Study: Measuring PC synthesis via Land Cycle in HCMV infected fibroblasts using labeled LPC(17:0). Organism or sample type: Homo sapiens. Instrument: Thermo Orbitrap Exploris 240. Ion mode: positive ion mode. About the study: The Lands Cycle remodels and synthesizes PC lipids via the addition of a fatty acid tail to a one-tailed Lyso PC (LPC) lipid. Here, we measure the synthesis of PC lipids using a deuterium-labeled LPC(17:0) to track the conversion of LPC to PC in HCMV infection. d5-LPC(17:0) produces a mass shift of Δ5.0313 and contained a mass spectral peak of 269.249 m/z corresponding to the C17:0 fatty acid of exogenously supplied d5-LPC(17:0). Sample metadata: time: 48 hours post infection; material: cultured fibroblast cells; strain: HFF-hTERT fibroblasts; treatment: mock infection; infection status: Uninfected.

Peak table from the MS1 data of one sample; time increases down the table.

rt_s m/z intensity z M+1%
709 1891.6978 1.2e5 - -
709 1048.8319 5.7e4 - -
710 1313.1870 1.7e5 1 90
710 910.7840 1.0e5 1 72
710 673.5910 9.3e4 - -
710 812.5405 6.3e4 - -
710 447.3468 5.6e4 - -
711 760.6960 3.7e5 1 49
711 711.5470 3.6e5 1 56
711 732.6647 2.8e5 1 55
711 746.6801 7.7e4 - -
711 484.2750 7.4e4 - -
711 527.3196 6.4e4 - -
711 577.5187 6.8e4 - -
712 918.8468 6.1e5 1 72
712 1006.8782 5.8e5 1 78
712 964.8310 1.1e5 1 65
712 464.3733 1.0e5 - -
712 493.2583 6.7e4 - -
713 927.7393 3.0e5 1 80
713 869.6979 2.9e5 1 63
713 992.8624 1.3e5 1 79
713 943.7134 9.7e4 - -
713 921.7115 7.0e4 - -
714 209.1171 5.8e5 - -
714 894.8467 4.5e5 1 63
714 890.8156 4.0e5 1 69
714 886.7842 2.1e5 1 52
714 815.7093 1.3e5 - -
714 575.5031 9.6e4 - -
714 772.6593 6.9e4 - -
715 697.5887 5.9e5 1 46
715 743.6441 4.7e5 1 51
715 692.6336 4.4e5 1 44
715 772.6954 3.6e5 1 61
715 776.7277 3.2e5 - -
715 777.7303 3.1e5 - -
715 798.7112 2.9e5 1 74
715 1416.2370 2.3e5 - -
715 1420.1890 2.1e5 1 107
715 699.6068 2.0e5 1 38
715 789.5759 1.6e5 1 52
715 730.6493 1.5e5 1 48
715 646.4731 8.5e4 - -
715 713.5621 7.9e4 - -
715 751.5609 7.8e4 - -
715 573.4399 5.5e4 - -
716 1370.1740 2.9e5 1 108
716 1366.2222 1.8e5 - -
716 1365.2178 1.3e5 - -
716 451.3611 8.1e4 - -
716 610.4099 7.7e4 - -
716 713.6478 7.4e4 - -
716 399.3662 6.6e4 - -
716 371.3154 6.4e4 - -
716 435.3215 6.2e4 - -
716 228.9654 5.0e4 - -
716 678.6177 3.6e5 1 54
716 762.7111 3.1e5 1 59
716 683.5730 2.3e5 1 49
716 1315.2034 2.2e5 1 122
716 748.6956 1.8e5 1 73
716 1333.1615 1.2e5 - -
716 1332.1588 8.3e4 - -
716 1061.8501 8.1e4 - -
716 286.3014 7.8e4 - -
716 277.1797 7.6e4 - -
716 769.6732 6.8e4 - -
716 728.6332 6.4e4 - -
716 758.5684 4.9e4 - -
717 948.7999 6.8e5 1 65
717 687.5469 6.8e5 1 48
717 736.6959 5.6e5 1 54
717 708.6646 5.1e5 1 58
717 1320.1583 3.9e5 1 118
717 722.6802 1.6e5 1 56
717 693.6277 1.1e5 - -
717 680.6337 1.0e5 - -
717 649.5910 9.3e4 - -
717 1278.1908 8.9e4 - -
717 243.2106 7.5e4 - -
717 431.2427 6.9e4 - -
718 1282.1427 2.3e5 1 75
718 712.6960 1.8e5 1 60
718 628.6023 1.3e5 - -
718 953.7558 1.3e5 1 81
718 497.3815 7.6e4 - -
718 725.3653 6.4e4 - -
718 490.3161 5.8e4 - -
718 1018.8787 5.8e4 - -
718 797.7409 5.2e4 - -
719 930.8467 3.3e5 1 62
719 1032.8940 2.9e5 1 60
719 972.8005 1.2e5 1 73
719 1056.8938 7.8e4 1 68
719 601.4859 5.8e4 - -
719 857.6979 5.6e4 - -
720 895.7137 5.0e5 1 62
720 841.7242 3.5e5 1 63
720 994.8783 2.0e5 1 59
